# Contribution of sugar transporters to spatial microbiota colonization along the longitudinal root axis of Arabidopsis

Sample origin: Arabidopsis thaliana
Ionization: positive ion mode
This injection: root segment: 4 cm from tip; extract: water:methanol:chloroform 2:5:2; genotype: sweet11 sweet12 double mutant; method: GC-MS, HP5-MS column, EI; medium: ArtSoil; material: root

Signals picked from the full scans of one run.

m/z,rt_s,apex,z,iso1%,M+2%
135.1,1435,1.5e4,-,-,-
161.1,1435,1.5e4,-,-,-
396.4,1436,5.9e4,1,34,7
357.4,1436,5.6e4,1,28,5
486.5,1436,2.4e4,1,43,11
121.1,1436,2.2e4,1,17,-
145.1,1436,2.0e4,-,-,-
356.3,1436,1.6e4,-,-,-
81.1,1436,1.6e4,-,-,-
159.1,1436,1.5e4,-,-,-
381.4,1436,2.6e4,1,31,9
221.1,1463,1.5e4,1,26,18
221.1,1481,4.2e4,1,23,15
355.1,1481,3.7e4,1,37,22
73.1,1481,3.0e4,-,-,-
429.1,1481,2.6e4,1,43,-
295.1,1481,1.5e4,1,30,21
221.1,1551,2.9e4,1,24,16
355.1,1551,2.5e4,1,35,24
429.1,1551,1.5e4,-,-,-
